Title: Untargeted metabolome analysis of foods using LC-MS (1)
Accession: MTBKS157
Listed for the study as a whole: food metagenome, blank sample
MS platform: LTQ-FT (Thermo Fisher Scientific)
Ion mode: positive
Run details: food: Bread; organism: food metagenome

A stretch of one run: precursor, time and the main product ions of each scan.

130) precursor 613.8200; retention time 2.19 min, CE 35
{"m_z": [413.5060,506.4543,177.9414], "h": [100,55,11]}

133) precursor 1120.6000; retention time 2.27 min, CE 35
{"m_z": [782.4484,753.1069,1036.1165], "h": [100,59,22]}

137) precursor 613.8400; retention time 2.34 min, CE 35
{"m_z": [513.8797], "h": [100]}

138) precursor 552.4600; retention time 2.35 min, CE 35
{"m_z": [499.0394,266.3008,414.6238], "h": [100,79,32]}

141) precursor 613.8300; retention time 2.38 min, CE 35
{"m_z": [155.5029], "h": [100]}

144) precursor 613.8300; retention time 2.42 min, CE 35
{"m_z": [378.1292,542.1602], "h": [100,52]}

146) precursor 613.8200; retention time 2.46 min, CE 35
{"m_z": [435.5226], "h": [100]}

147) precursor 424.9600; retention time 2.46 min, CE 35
{"m_z": [413.7865,229.9183], "h": [100,73]}

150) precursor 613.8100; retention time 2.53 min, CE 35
{"m_z": [286.6382], "h": [100]}

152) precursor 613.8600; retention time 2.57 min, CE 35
{"m_z": [498.3422], "h": [100]}

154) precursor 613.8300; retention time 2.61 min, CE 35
{"m_z": [181.0280], "h": [100]}

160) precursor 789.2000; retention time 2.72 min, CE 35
{"m_z": [277.0706], "h": [100]}

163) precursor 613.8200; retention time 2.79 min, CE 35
{"m_z": [242.1271], "h": [100]}

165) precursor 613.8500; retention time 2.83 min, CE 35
{"m_z": [213.4969,403.2147], "h": [100,27]}

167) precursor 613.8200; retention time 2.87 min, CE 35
{"m_z": [339.0581], "h": [100]}

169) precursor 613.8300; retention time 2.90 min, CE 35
{"m_z": [501.7201,324.4580,578.1687], "h": [100,68,31]}

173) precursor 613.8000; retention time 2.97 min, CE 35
{"m_z": [601.9521], "h": [100]}

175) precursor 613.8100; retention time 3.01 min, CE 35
{"m_z": [528.8073], "h": [100]}

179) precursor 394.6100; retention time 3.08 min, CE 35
{"m_z": [345.5101,377.5497], "h": [100,29]}

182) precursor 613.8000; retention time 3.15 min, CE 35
{"m_z": [268.5518,536.2900], "h": [100,100]}

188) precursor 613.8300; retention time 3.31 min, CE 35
{"m_z": [505.3297], "h": [100]}

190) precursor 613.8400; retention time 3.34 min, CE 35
{"m_z": [477.5285], "h": [100]}

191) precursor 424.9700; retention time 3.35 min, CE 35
{"m_z": [336.9005,159.4546], "h": [100,39]}

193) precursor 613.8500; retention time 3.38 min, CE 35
{"m_z": [487.2850,208.8540], "h": [100,46]}

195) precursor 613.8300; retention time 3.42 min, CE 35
{"m_z": [387.5601], "h": [100]}

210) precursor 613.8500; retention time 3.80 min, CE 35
{"m_z": [334.6273,597.6230], "h": [100,27]}

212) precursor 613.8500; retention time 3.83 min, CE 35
{"m_z": [328.8880,375.2181,339.0941,574.8222], "h": [100,63,38,22]}

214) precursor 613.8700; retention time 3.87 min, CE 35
{"m_z": [290.8137], "h": [100]}

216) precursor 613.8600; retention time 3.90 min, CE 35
{"m_z": [297.3955], "h": [100]}

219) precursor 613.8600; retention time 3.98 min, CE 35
{"m_z": [517.8117,581.4838], "h": [100,82]}
